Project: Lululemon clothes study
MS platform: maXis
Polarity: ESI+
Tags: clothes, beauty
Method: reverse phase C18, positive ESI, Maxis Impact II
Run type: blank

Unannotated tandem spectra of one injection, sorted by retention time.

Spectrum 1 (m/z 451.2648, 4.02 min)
> 40 %: 451.269. 10–40 %: 137.057,245.136,308.218,335.190,369.141,377.184,393.225,431.256,432.279,433.271,441.739,449.216,449.249.

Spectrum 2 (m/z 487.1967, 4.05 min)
> 40 %: 325.145. 10–40 %: 171.077,222.091,237.121,238.160,247.016,261.108,313.168,326.147,327.153,368.254,415.208,439.232,485.237.

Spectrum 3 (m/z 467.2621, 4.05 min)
> 40 %: 465.255,467.260. 10–40 %: 111.046,137.103,156.119,162.082,171.102,251.126,263.086,265.133,281.120,293.132,297.180,449.293.

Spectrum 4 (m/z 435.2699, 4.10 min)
> 40 %: 227.126,401.213,435.271. 10–40 %: 108.084,127.071,175.098,231.119,245.139,251.127,319.160,383.217,402.245,416.214,433.212.

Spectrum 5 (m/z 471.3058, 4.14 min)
> 40 %: 471.306. 10–40 %: 80.023,102.092,135.084,211.150,219.150,299.208,393.654,469.267. ≤ 10 %: 181.171,205.097,283.158,398.191,452.303.

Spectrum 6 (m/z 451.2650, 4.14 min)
> 40 %: 451.265. 10–40 %: 83.051,135.082,153.129,204.137,209.092,262.112,270.100,293.179,307.152,309.140,335.184,433.256,449.248.

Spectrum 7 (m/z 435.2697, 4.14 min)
> 40 %: 435.273. 10–40 %: 125.085,167.060,185.095,208.079,269.077,319.168,369.197,401.215,410.247,417.254,433.182,433.216,433.255.

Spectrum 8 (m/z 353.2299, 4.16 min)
> 40 %: 353.227. 10–40 %: 99.081,115.112,165.128,185.103,199.092,221.101,227.126,232.102,234.130,236.121,315.232,338.205,342.106.

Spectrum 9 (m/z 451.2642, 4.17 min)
> 40 %: 449.253,451.268. 10–40 %: 125.093,206.111,208.140,221.118,227.066,229.129,235.127,251.120,252.128,335.223,355.162,434.256.

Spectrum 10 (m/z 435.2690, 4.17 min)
> 40 %: 435.269. 10–40 %: 127.082,153.093,167.068,168.118,169.103,233.121,333.159,377.160,401.246,417.266,418.163,433.220,433.265.

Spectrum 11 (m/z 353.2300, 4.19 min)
> 40 %: 353.232. 10–40 %: 119.090,134.100,137.096,147.113,165.128,171.066,179.097,195.064,195.100,230.101,233.156,334.170,351.206.

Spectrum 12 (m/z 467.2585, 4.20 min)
> 40 %: 181.088,183.103,263.123,465.280,467.259. 10–40 %: 116.116,175.105,219.142,235.191,249.145,273.153,361.202,433.261,465.237.

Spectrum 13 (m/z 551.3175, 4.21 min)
> 40 %: 531.286,549.298,549.345,551.316. 10–40 %: 184.081,235.095,263.077,309.169,309.201,322.131,335.180,337.102,516.325,537.276.

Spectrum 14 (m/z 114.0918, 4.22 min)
> 40 %: 114.091. 10–40 %: 97.065.

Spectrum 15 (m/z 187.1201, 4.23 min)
> 40 %: 187.121. 10–40 %: 109.063,152.970,177.126. ≤ 10 %: 133.969,159.104,171.111.

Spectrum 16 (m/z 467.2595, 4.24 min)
> 40 %: 113.061,162.074,192.088,253.115,293.180,309.201,369.164,403.243,410.252,415.239,465.236,465.252,467.263. 10–40 %: 127.077.

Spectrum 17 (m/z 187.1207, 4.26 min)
> 40 %: 187.120. 10–40 %: 93.071,107.086,130.052,156.086,169.113,179.026,181.982.

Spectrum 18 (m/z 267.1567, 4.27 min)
> 40 %: 267.155. 10–40 %: 125.097,135.084,139.114,147.110,155.073,167.130,221.148,228.108,233.071,233.199,249.183,251.133,251.161.

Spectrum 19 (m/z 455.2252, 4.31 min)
> 40 %: 455.226. 10–40 %: 123.083,131.083,184.070,197.008,212.104,223.057,239.140,255.062,255.125,283.154,291.220,399.271,453.244.

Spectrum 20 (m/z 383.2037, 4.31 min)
> 40 %: 337.163,349.207,383.205. 10–40 %: 99.048,114.093,121.010,167.071,181.094,197.120,211.126,240.150,265.140,365.222,381.267.

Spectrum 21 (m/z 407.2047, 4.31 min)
> 40 %: 407.206. 10–40 %: 187.153,193.023,209.085,215.143,233.109,245.089,251.130,261.182,284.150,293.160,384.187,391.267,398.197.

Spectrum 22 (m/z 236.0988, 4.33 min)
> 40 %: 125.099,135.084,166.102,176.093,185.082,192.044,209.054,218.138,219.136,227.054,228.057,231.058,236.102. 10–40 %: 119.087.

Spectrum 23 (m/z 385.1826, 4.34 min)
> 40 %: 383.203,385.185. 10–40 %: 95.084,141.110,222.159,229.165,235.121,236.096,243.165,245.099,247.137,280.132,347.208,369.233.

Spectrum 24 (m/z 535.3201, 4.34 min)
> 40 %: 517.308,535.321. 10–40 %: 137.061,165.087,191.105,251.131,259.177,260.127,321.159,361.191,402.236,518.272,532.291,533.297.

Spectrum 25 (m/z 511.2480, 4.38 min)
> 40 %: 511.246. 10–40 %: 107.089,123.080,141.092,161.133,174.102,212.066,267.125,345.190,359.160,377.259,435.293,476.281,509.303.

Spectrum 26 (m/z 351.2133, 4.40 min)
> 40 %: 351.216. 10–40 %: 116.118,117.090,123.078,153.076,187.054,191.085,223.087,233.156,239.096,247.144,255.144,260.124,349.256.

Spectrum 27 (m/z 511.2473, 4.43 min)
> 40 %: 109.065,121.100,151.082,178.092,189.113,227.165,247.163,315.176,355.180,370.102,449.251,474.261,508.280,509.275.

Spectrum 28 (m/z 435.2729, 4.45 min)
> 40 %: 433.217,433.256,435.269. 10–40 %: 125.059,129.090,137.098,173.120,194.125,200.102,257.257,269.107,347.153,399.231,416.252.

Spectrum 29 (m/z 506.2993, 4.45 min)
> 40 %: 99.041,113.070,127.075,135.117,143.109,149.960,235.127,243.177,245.138,247.128,251.126,271.192,277.117,487.314.

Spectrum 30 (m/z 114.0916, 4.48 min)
> 40 %: 114.092. 10–40 %: 113.059.

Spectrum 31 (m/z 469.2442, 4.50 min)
> 40 %: 469.238. 10–40 %: 173.130,189.086,207.141,223.131,223.157,232.126,279.201,281.136,375.076,381.132,467.219,467.263,467.301.

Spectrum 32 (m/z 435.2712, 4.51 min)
> 40 %: 435.272. 10–40 %: 433.229,433.256. ≤ 10 %: 139.073,245.116,265.084,294.176,319.194,380.207,381.245,385.198,399.240,417.288,424.683.

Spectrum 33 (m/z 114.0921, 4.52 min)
> 40 %: 114.091. 10–40 %: 97.067.

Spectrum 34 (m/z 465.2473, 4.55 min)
> 40 %: 241.144,463.265,465.243. 10–40 %: 95.049,134.079,191.139,225.104,285.100,314.154,335.150,368.176,373.168,411.207,463.229.

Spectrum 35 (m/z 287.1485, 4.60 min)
> 40 %: 113.060. 10–40 %: 95.089,114.061,129.052,154.097,201.115,210.153,213.172,233.062,251.152,254.181,267.189,280.196,285.171.

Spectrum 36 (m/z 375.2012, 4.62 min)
> 40 %: 113.060. 10–40 %: 114.066,339.261. ≤ 10 %: 147.115,155.110,163.079,227.129,232.144,246.143,257.129,264.128,268.020,302.164,337.184.

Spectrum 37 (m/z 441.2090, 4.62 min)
> 40 %: 441.209. 10–40 %: 123.080,183.144,215.078,236.084,255.109,269.120,285.100,295.116,314.187,379.256,388.162,405.263,439.226.

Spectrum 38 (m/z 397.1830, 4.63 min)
> 40 %: 397.182. ≤ 10 %: 99.045,127.109,137.096,193.125,204.145,211.132,211.167,298.175,330.927,378.279,381.229,381.267,395.239.

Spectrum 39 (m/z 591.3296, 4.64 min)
> 40 %: 227.123,305.145,588.932,591.323. 10–40 %: 111.075,139.078,165.052,171.100,231.119,321.171,405.204,429.214,473.263,529.237.

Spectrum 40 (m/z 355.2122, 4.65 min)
> 40 %: 167.105,227.134,353.153. 10–40 %: 97.112,125.092,137.061,224.087,227.086,275.092,322.143,339.216,353.225,353.233,353.282.

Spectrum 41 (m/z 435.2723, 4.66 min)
> 40 %: 435.270. 10–40 %: 95.095,99.083,113.061,147.069,155.028,168.140,179.070,227.092,227.124,261.156,267.159,399.240,433.248.

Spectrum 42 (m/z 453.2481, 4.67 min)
> 40 %: 453.245. 10–40 %: 183.098,209.118,210.118,225.107,253.159,263.132,267.119,271.158,285.140,335.157,419.284,428.219,451.166.

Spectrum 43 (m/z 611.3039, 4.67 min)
> 40 %: 611.309. 10–40 %: 125.100,213.090,257.151,305.131,330.977,383.228,423.196,437.206,491.232,537.335,608.334,609.255,609.336.

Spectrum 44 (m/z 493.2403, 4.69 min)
> 40 %: 493.233. 10–40 %: 173.098,180.151,185.082,207.049,249.108,272.179,319.135,418.221,439.122,472.748,473.276,477.284,491.278.

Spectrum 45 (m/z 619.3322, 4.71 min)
> 40 %: 151.057,213.131,227.126,241.108,335.185,413.226,415.191,416.243,417.125,431.231,583.312,584.304,617.286,617.368.

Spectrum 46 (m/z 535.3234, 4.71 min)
> 40 %: 533.313,535.322. 10–40 %: 293.137,298.107,305.142,341.053,343.149,419.247,473.264,497.277,517.313,518.328,519.327,533.263.

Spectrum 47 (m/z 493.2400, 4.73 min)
> 40 %: 493.242. 10–40 %: 275.132. ≤ 10 %: 99.043,107.085,171.116,213.111,223.134,227.168,244.138,284.170,306.138,393.276,476.273,491.301.

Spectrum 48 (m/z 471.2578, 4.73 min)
> 40 %: 227.130,245.139,453.252,454.251. 10–40 %: 137.132,147.120,153.085,163.110,197.133,209.115,223.101,284.110,425.212,453.327.

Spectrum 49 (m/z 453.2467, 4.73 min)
> 40 %: 453.248. 10–40 %: 98.094,101.061,125.092,137.134,143.104,171.111,287.196,299.185,351.216,415.216,451.215,451.268,451.300.

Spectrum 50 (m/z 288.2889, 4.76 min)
> 40 %: 288.286. 10–40 %: 99.049,106.079,113.057,127.078,157.083,162.947,166.130,167.107,197.141,219.033,253.178,273.212,280.125.

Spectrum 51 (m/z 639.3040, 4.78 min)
> 40 %: 639.299. 10–40 %: 204.094,225.071,245.128,285.148,321.144,377.714,397.221,411.272,503.249,636.349,636.393,637.357,637.396.

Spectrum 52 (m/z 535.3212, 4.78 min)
> 40 %: 533.301,535.327. 10–40 %: 160.072,175.080,192.118,293.135,306.210,355.652,371.186,375.187,389.151,408.651,433.262,496.184.

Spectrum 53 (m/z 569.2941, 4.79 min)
> 40 %: 269.160,381.186,567.306,569.289. 10–40 %: 209.066,223.098,264.105,309.138,340.141,383.212,385.237,498.329,566.372,567.335.

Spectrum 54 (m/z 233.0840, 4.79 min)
> 40 %: 147.033,171.079,180.061,185.006,201.061,205.097,209.025,211.075,217.141,230.088. 10–40 %: 177.035,177.154,178.004,198.130.

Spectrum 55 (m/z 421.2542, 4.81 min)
> 40 %: 421.257. 10–40 %: 217.144,234.157,271.159,298.200,315.087,325.131,388.205,402.240,403.264,419.128,419.213,419.239,419.278.

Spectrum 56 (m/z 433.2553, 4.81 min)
> 40 %: 433.260. 10–40 %: 107.086,125.110,129.056,133.061,149.097,163.110,211.083,228.135,275.164,283.136,336.157,347.167,415.195.

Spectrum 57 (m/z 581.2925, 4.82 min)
> 40 %: 581.292. 10–40 %: 167.071,221.157,231.062,303.176,337.131,337.194,349.198,359.240,367.165,413.743,435.703,437.239,579.360.

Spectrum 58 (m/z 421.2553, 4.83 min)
> 40 %: 419.237,421.256. 10–40 %: 97.065,123.036,131.098,167.107,180.143,231.107,245.148,360.105,367.172,383.167,388.232,393.153.

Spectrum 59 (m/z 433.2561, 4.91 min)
> 40 %: 133.066,297.137,433.254. 10–40 %: 111.045,134.067,137.019,147.069,210.136,238.179,290.028,295.142,299.134,431.199,431.235.

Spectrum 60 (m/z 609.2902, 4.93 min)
> 40 %: 609.288. 10–40 %: 153.053,179.129,188.112,227.128,259.135,323.177,387.241,424.203,459.288,494.735,553.793,576.344,607.360.

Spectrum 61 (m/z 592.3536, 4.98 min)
> 40 %: 121.067,209.152,227.127,244.123,245.133,327.250,337.100,385.228,407.209,435.202,435.246,555.317,556.323,590.331.

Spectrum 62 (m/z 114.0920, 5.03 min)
> 40 %: 114.091. 10–40 %: 114.570. ≤ 10 %: 114.389.

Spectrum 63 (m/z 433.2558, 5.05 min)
> 40 %: 107.088,133.064,153.122,165.089,181.120,199.131,229.147,234.855,247.125,265.139,359.202,399.229,431.234,431.266.

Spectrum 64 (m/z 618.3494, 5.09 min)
> 40 %: 189.112,190.122,227.128,228.131,319.190,378.190,395.218,397.219,399.209,413.215,581.347,583.310,584.305,618.353.

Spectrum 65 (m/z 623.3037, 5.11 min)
> 40 %: 623.302. 10–40 %: 125.098,136.072,189.137,196.105,239.136,265.142,321.224,377.243,381.236,435.189,563.327,620.352,621.350.

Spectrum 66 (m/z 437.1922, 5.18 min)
> 40 %: 437.195. 10–40 %: 435.272. ≤ 10 %: 109.070,173.096,236.149,257.095,265.143,267.176,332.132,395.776,399.242,403.015,418.228,434.698.

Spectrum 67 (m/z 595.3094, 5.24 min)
> 40 %: 593.319,595.307. 10–40 %: 81.074,97.105,188.099,191.107,195.131,225.170,239.159,321.119,442.209,577.393,593.237,593.359.

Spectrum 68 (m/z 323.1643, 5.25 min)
> 40 %: 176.084,323.165. 10–40 %: 107.090,113.101,119.085,125.059,159.081,167.102,177.091,189.168,201.096,203.103,245.066,321.204.

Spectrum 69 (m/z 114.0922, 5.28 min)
> 40 %: 114.092. 10–40 %: 77.116.

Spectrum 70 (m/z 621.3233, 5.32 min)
> 40 %: 619.350,621.328. 10–40 %: 111.077,183.077,249.108,308.152,333.131,335.724,369.231,441.259,447.198,475.238,601.821,603.283.

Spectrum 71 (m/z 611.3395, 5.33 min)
> 40 %: 611.339. 10–40 %: 137.059,213.115,225.164,239.136,247.162,251.177,255.141,259.135,279.140,331.171,409.223,427.234,609.320.

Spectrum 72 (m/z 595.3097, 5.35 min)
> 40 %: 263.080,337.099,595.304. 10–40 %: 167.083,177.127,237.146,281.143,357.091,407.202,409.242,433.170,460.273,593.311,593.346.

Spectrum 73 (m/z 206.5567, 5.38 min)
> 40 %: 105.034. 10–40 %: 105.061,160.988,179.002,195.049,197.013,200.982. ≤ 10 %: 198.014.

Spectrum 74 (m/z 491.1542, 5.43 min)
> 40 %: 334.095. 10–40 %: 107.084,149.060,157.095,160.991,197.133,203.128,219.148,222.145,228.096,335.093,337.107,371.091,475.109.

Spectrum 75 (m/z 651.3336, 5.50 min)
> 40 %: 337.107,651.337. 10–40 %: 93.067,151.067,217.121,352.139,431.242,517.317,520.279,524.307,648.405,649.320,649.356,649.398.

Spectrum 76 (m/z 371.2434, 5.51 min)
> 40 %: 371.243. 10–40 %: 97.102,127.114,189.116. ≤ 10 %: 111.081,125.095,190.114,195.097,216.092,227.131,247.147,269.264,292.209,369.447.

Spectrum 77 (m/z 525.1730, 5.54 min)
> 40 %: 525.173. ≤ 10 %: 95.096,123.109,175.064,211.086,236.185,253.140,340.226,360.324,461.266,502.713,514.742,523.227,523.270.

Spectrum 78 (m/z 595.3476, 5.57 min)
> 40 %: 595.341. 10–40 %: 133.101,165.119,235.069,245.072,264.080,269.136,283.147,337.106,365.206,414.259,576.268,593.339,593.383.

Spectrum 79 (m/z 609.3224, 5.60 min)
> 40 %: 609.326. 10–40 %: 123.078,129.102,143.114,183.101,239.133,277.111,311.229,351.214,355.206,590.288,607.363,607.404,607.413.

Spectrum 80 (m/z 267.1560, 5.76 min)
> 40 %: 267.156. 10–40 %: 95.977,105.070,147.115,149.098,170.062,184.119,187.114,205.197,208.931,213.126,215.055,233.195,251.197.

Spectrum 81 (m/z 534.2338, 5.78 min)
> 40 %: 149.061,164.111,307.115. 10–40 %: 125.101,151.113,227.132,260.156,267.160,329.231,499.340,508.850,515.357,531.360,534.228.

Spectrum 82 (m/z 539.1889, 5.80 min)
> 40 %: 539.188. 10–40 %: 536.332,537.334. ≤ 10 %: 149.097,179.110,190.128,210.158,223.133,227.128,261.252,337.110,390.236,521.282,537.287.

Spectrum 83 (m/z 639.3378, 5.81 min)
> 40 %: 637.362,639.341. 10–40 %: 161.132,197.133,227.128,325.195,331.130,411.219,430.212,435.258,474.763,477.344,537.335,621.420.

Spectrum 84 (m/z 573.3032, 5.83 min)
> 40 %: 313.273. 10–40 %: 111.033,189.126,314.273,315.280,399.240,499.390,510.285,537.291,555.291,556.302,557.340,558.327,570.362.

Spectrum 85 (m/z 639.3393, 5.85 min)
> 40 %: 259.154,595.304,636.376,637.363,639.339. 10–40 %: 183.092,185.095,227.120,325.229,337.110,337.231,373.203,423.204,637.563.

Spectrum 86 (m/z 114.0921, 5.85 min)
> 40 %: 114.092. 10–40 %: 113.899.

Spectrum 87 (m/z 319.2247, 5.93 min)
> 40 %: 147.069,319.222. 10–40 %: 105.031,175.109,205.108,235.082,245.047,269.806,271.228,298.179,300.678,301.219,302.217,311.253.

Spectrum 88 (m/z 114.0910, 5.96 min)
> 40 %: 114.092.

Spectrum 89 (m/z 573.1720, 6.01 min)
> 40 %: 573.174. ≤ 10 %: 97.106,149.136,183.144,205.114,231.132,233.078,239.125,313.272,365.259,369.236,381.094,507.731,571.319.

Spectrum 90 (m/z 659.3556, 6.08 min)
> 40 %: 317.212,365.135. 10–40 %: 125.095,127.118,243.127,318.208,318.227,365.074,453.281,453.321,467.314,469.329,657.364,657.419.

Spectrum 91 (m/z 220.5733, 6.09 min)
> 40 %: 105.033,209.069,215.024. 10–40 %: 91.052,123.062,160.991,161.094,163.072,179.004,197.013,198.017,203.102,214.984,218.078.
